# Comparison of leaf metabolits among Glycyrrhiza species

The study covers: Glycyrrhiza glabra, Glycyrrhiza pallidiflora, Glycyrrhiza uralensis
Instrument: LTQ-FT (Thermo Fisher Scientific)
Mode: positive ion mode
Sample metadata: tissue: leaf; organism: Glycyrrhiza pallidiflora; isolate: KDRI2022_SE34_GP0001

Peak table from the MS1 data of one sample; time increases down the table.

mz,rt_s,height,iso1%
391.230,1593,2.6e4,-
391.223,1593,2.5e4,26
373.213,1593,2.2e4,-
781.459,1593,1.9e4,-
410.206,1593,1.8e4,-
256.120,1594,2.0e4,-
373.219,1594,1.9e4,-
727.209,1596,2.6e4,40
565.146,1597,6.8e4,-
282.572,1597,3.3e4,-
411.151,1597,2.1e4,-
388.124,1597,2.0e4,-
624.287,1597,2.0e4,-
791.204,1597,1.8e4,-
411.163,1600,7.9e4,13
406.207,1600,6.3e4,34
282.578,1600,3.8e4,-
379.039,1600,3.1e4,-
282.581,1600,2.3e4,-
1129.303,1600,1.9e4,-
282.572,1601,5.6e4,-
282.577,1601,2.5e4,-
393.079,1601,2.1e4,-
727.173,1603,3.3e4,42
581.150,1603,2.9e4,-
855.197,1603,2.9e4,35
388.124,1605,3.2e4,-
309.998,1607,5.0e4,-
867.165,1607,4.8e4,50
464.175,1607,4.4e4,-
509.127,1607,2.5e4,-
487.129,1607,2.0e4,-
773.214,1609,3.3e4,40
843.220,1609,2.8e4,-
579.150,1611,3.8e4,-
867.197,1613,5.2e4,60
345.115,1613,4.4e4,-
889.197,1613,2.8e4,42
469.117,1615,3.9e4,21
464.162,1615,3.1e4,-
572.234,1615,2.1e4,-
577.190,1615,2.0e4,-
380.032,1617,6.8e4,-
1156.281,1617,4.3e4,-
340.160,1617,3.7e4,-
379.039,1617,3.3e4,-
345.116,1618,5.7e4,-
859.216,1618,2.0e4,62
497.147,1618,2.0e4,-
380.034,1622,6.0e4,19
309.999,1622,4.4e4,15
1157.283,1622,1.8e4,-
1155.278,1624,6.0e4,-
554.317,1624,3.0e4,-
581.150,1624,2.8e4,-
492.191,1624,2.1e4,-
559.273,1625,4.2e4,-
716.240,1625,2.7e4,33
271.188,1628,3.0e4,-
439.157,1628,1.8e4,-
765.258,1628,1.8e4,-
434.202,1631,4.3e4,-
343.081,1631,3.1e4,-
293.569,1631,3.1e4,-
1152.202,1632,2.1e4,-
866.154,1632,2.0e4,-
282.568,1633,6.1e4,40
1149.281,1633,3.4e4,-
293.563,1633,2.1e4,-
1129.221,1635,8.5e4,43
282.570,1635,6.8e4,36
308.001,1635,6.3e4,-
1153.293,1635,4.9e4,32
529.135,1635,4.7e4,-
1148.278,1635,4.5e4,115
566.180,1635,3.7e4,-
1130.276,1635,3.0e4,27
1430.851,1635,2.6e4,-
1431.356,1635,1.9e4,-
547.145,1636,9.9e4,31
282.584,1636,6.5e4,22
427.103,1636,2.8e4,-
564.654,1636,2.7e4,-
283.070,1636,2.5e4,45
445.113,1636,2.3e4,-
311.995,1636,1.9e4,-
565.119,1637,1.0e5,17
866.187,1637,1.8e4,-
359.756,1639,1.9e4,-
359.749,1639,1.9e4,-
867.709,1639,1.9e4,-
866.204,1640,7.2e4,82
587.114,1642,8.9e4,20
587.129,1642,8.5e4,9
585.132,1642,3.8e4,40
1173.430,1642,2.8e4,64
379.039,1642,2.7e4,-
1151.199,1642,2.6e4,-
584.106,1642,2.5e4,61
1151.254,1642,2.1e4,-
866.689,1642,2.1e4,-
866.656,1642,1.8e4,-
380.032,1644,5.7e4,-
309.998,1644,4.1e4,-
343.081,1644,3.9e4,53
533.127,1644,3.6e4,-
349.092,1644,2.9e4,-
1097.277,1644,2.1e4,-
235.181,1646,1.0e5,18
485.106,1646,3.1e4,-
393.175,1646,2.8e4,-
415.157,1646,2.1e4,-
463.124,1647,9.5e4,13
410.202,1648,6.4e4,14
393.176,1648,6.4e4,20
503.116,1650,2.9e4,-
415.158,1651,5.6e4,23
395.191,1651,4.2e4,-
497.200,1653,4.2e4,-
492.244,1653,3.9e4,-
414.164,1654,4.8e4,59
389.216,1654,4.5e4,-
402.184,1654,3.4e4,-
414.665,1654,2.5e4,-
809.342,1654,1.8e4,-
599.276,1654,1.8e4,-
380.032,1655,7.9e4,-
309.998,1655,5.2e4,-
981.322,1655,3.3e4,49
1003.467,1655,3.3e4,62
295.102,1655,3.1e4,-
405.678,1655,2.9e4,-
804.387,1655,2.8e4,-
479.144,1655,2.4e4,-
527.233,1655,2.4e4,-
417.161,1657,9.6e4,14
414.165,1657,6.9e4,41
411.199,1657,4.5e4,24
611.257,1657,4.2e4,76
356.106,1657,4.1e4,-
403.201,1657,3.3e4,-
403.190,1657,3.3e4,-
405.667,1657,2.7e4,-
206.106,1657,2.6e4,-
789.335,1657,2.3e4,-
608.270,1657,2.1e4,-
651.346,1657,1.8e4,-
806.388,1659,9.6e4,33
800.429,1659,8.6e4,38
749.287,1659,2.7e4,-
789.362,1659,2.7e4,-
395.181,1659,2.6e4,-
337.089,1659,2.5e4,-
800.386,1659,2.0e4,35
805.341,1659,1.9e4,-
1007.509,1659,1.8e4,119
355.094,1660,7.6e4,16
805.384,1660,7.3e4,-
411.199,1660,6.3e4,17
389.207,1660,2.7e4,29
295.103,1660,2.4e4,-
206.107,1660,2.2e4,-
731.274,1660,2.0e4,-
800.413,1660,1.9e4,-
775.209,1660,1.9e4,-
411.178,1660,1.8e4,-
355.100,1663,4.9e4,-
337.090,1663,4.0e4,-
595.142,1664,2.0e4,-
617.148,1666,3.2e4,-
379.038,1666,2.7e4,-
731.240,1666,2.4e4,-
757.181,1668,6.8e4,31
757.205,1668,5.8e4,31
779.187,1668,2.4e4,-
697.198,1668,2.2e4,-
779.162,1668,2.1e4,30
418.600,1668,1.9e4,-
378.025,1670,4.4e4,-
309.998,1672,5.0e4,-
252.087,1672,4.5e4,-
377.042,1672,4.3e4,-
1155.277,1672,2.5e4,-
434.199,1672,2.3e4,-
390.116,1674,2.0e4,-
611.161,1675,1.0e5,31
380.032,1675,6.9e4,20
409.183,1675,5.2e4,-
633.143,1675,3.4e4,-
435.205,1675,3.2e4,-
271.188,1675,2.7e4,-
410.186,1677,3.4e4,-
867.215,1677,2.0e4,36
535.145,1678,3.9e4,-
439.145,1678,3.9e4,16
439.153,1678,2.8e4,-
236.184,1678,2.0e4,-
434.190,1680,5.6e4,23
404.224,1680,2.3e4,-
404.217,1681,4.7e4,20
409.172,1681,4.0e4,26
440.161,1681,3.3e4,-
387.201,1681,3.2e4,-
313.578,1681,2.2e4,-
850.372,1681,2.1e4,-
855.327,1681,1.9e4,-
627.130,1683,5.5e4,27
282.572,1683,5.4e4,-
380.034,1683,4.6e4,-
282.578,1683,4.6e4,-
282.576,1683,2.9e4,-
282.581,1683,2.4e4,-
1151.287,1683,2.1e4,48
1129.304,1683,2.0e4,-
649.138,1685,5.7e4,45
579.128,1685,3.1e4,25
271.188,1685,3.0e4,-
391.233,1688,3.4e4,-
393.175,1688,1.8e4,-
775.209,1690,9.0e4,32
377.042,1690,4.8e4,-
589.153,1690,4.2e4,-
413.215,1690,3.5e4,21
612.250,1690,3.4e4,-
617.206,1690,3.2e4,-
410.202,1690,2.2e4,-
427.177,1690,2.0e4,-
567.171,1692,7.7e4,23
379.039,1692,3.2e4,-
617.148,1692,3.0e4,-
432.135,1692,2.7e4,-
449.108,1692,1.9e4,-
409.150,1696,1.0e5,30
834.319,1696,5.2e4,42
839.275,1696,5.1e4,41
426.164,1696,4.9e4,21
295.092,1696,4.2e4,-
426.172,1696,4.0e4,-
428.123,1696,2.9e4,-
247.097,1696,2.6e4,-
431.119,1696,2.2e4,31
265.078,1697,2.6e4,-
365.157,1697,2.1e4,-
475.145,1697,1.8e4,-
820.361,1700,6.4e4,40
825.317,1700,5.0e4,38
418.176,1700,3.8e4,-
421.144,1700,2.0e4,-
612.209,1700,2.0e4,-
308.001,1702,5.9e4,-
414.164,1702,5.4e4,-
535.145,1702,4.5e4,-
515.116,1702,3.4e4,-
641.172,1702,2.8e4,-
477.197,1702,1.9e4,-
395.191,1703,4.6e4,-
389.217,1703,2.5e4,-
411.199,1703,2.4e4,35
618.236,1703,2.2e4,-
353.157,1703,2.0e4,-
512.234,1703,1.9e4,-
208.585,1703,1.9e4,-
412.214,1704,9.8e4,25
689.277,1704,6.8e4,42
1124.683,1704,6.2e4,46
527.234,1704,5.8e4,20
414.666,1704,5.2e4,-
1003.466,1704,3.7e4,45
651.347,1704,3.7e4,-
206.106,1704,2.7e4,-
746.345,1704,2.7e4,-
479.144,1704,2.7e4,-
747.341,1704,2.4e4,-
805.385,1704,2.1e4,-
414.153,1704,2.1e4,56
419.177,1704,2.1e4,-
639.227,1704,2.0e4,-
1005.443,1706,4.6e4,80
1205.542,1706,4.1e4,58
405.667,1706,4.0e4,36
403.201,1706,3.9e4,26
405.679,1706,3.7e4,32
403.190,1706,3.4e4,41
659.276,1706,3.3e4,-
403.156,1706,3.2e4,-
789.377,1706,3.2e4,-
208.583,1706,2.9e4,-
1200.587,1706,2.4e4,55
657.333,1706,2.3e4,-
808.335,1706,2.1e4,71
237.586,1706,1.9e4,-
387.202,1707,2.5e4,-
405.674,1707,2.2e4,57
497.163,1707,2.2e4,-
1123.679,1709,9.5e4,-
797.343,1709,6.5e4,37
363.165,1709,3.2e4,39
1007.508,1709,2.5e4,80
206.107,1709,2.1e4,-
311.995,1709,2.1e4,-
803.369,1709,2.0e4,-
403.158,1710,1.0e5,-
380.032,1710,6.8e4,-
398.202,1710,6.6e4,16
792.387,1710,5.3e4,37
604.249,1710,2.9e4,-
492.208,1710,2.6e4,-
484.276,1710,2.5e4,-
403.147,1710,2.2e4,-
377.042,1711,4.5e4,-
295.093,1713,8.1e4,9
497.163,1713,3.2e4,-
381.176,1713,2.1e4,-
271.188,1713,2.1e4,-
295.087,1713,2.1e4,-
775.209,1714,6.9e4,27
308.001,1714,5.6e4,17
786.283,1714,2.7e4,-
607.203,1714,2.5e4,-
791.238,1714,1.8e4,-
242.129,1716,3.6e4,-
741.182,1716,1.9e4,-
473.199,1718,6.2e4,18
439.158,1718,4.4e4,-
378.025,1718,4.2e4,-
475.218,1718,4.0e4,-
434.202,1718,3.8e4,37
414.233,1718,2.9e4,-
598.271,1718,2.0e4,-
451.218,1720,9.4e4,19
468.244,1720,5.8e4,-
492.228,1720,3.5e4,-
379.039,1720,3.0e4,-
497.183,1720,2.8e4,20
419.189,1720,2.1e4,-
843.220,1722,8.0e4,31
713.123,1722,6.1e4,26
843.203,1722,2.4e4,-
658.235,1722,2.2e4,-
865.202,1722,2.1e4,-
356.569,1722,1.9e4,-
843.173,1722,1.9e4,-
735.139,1724,6.3e4,-
713.143,1724,6.0e4,23
851.259,1724,3.8e4,38
846.304,1726,4.5e4,47
667.224,1726,3.5e4,45
611.288,1728,1.9e4,-
811.420,1730,4.9e4,-
495.183,1730,3.4e4,-
271.188,1730,3.0e4,-
411.199,1731,2.4e4,-
235.181,1733,9.8e4,-
616.272,1733,4.1e4,-
389.217,1733,3.8e4,30
587.138,1735,1.8e4,-
309.998,1738,5.2e4,-
393.175,1738,3.1e4,-
415.157,1738,2.7e4,-
371.168,1738,1.8e4,-
380.032,1740,6.8e4,-
495.167,1740,4.6e4,24
490.212,1740,3.9e4,27
967.380,1740,2.6e4,-
640.318,1740,2.3e4,-
645.273,1740,2.2e4,-
305.102,1740,2.1e4,-
410.202,1742,5.4e4,-
393.176,1742,5.4e4,19
473.187,1742,3.8e4,23
379.039,1742,3.8e4,-
490.237,1742,2.7e4,-
342.212,1742,2.4e4,-
459.223,1744,6.5e4,-
503.080,1744,6.3e4,-
415.158,1744,4.8e4,-
481.082,1744,4.0e4,20
481.092,1744,3.3e4,-
347.160,1744,2.5e4,-
535.155,1744,2.0e4,-
535.126,1746,4.2e4,18
241.107,1746,2.8e4,-
494.243,1746,1.9e4,-
499.199,1746,1.9e4,-
477.233,1748,6.2e4,22
424.182,1748,2.1e4,-
429.137,1748,1.8e4,-
391.233,1751,3.6e4,-
454.171,1751,3.0e4,-
719.144,1753,8.2e4,37
697.129,1753,6.8e4,45
377.042,1753,4.7e4,-
697.150,1753,4.5e4,64
719.109,1753,2.4e4,-
540.244,1753,2.3e4,-
545.200,1753,2.0e4,-
459.126,1753,1.8e4,-
476.176,1754,1.9e4,-
810.902,1757,2.8e4,-
481.131,1757,2.1e4,-
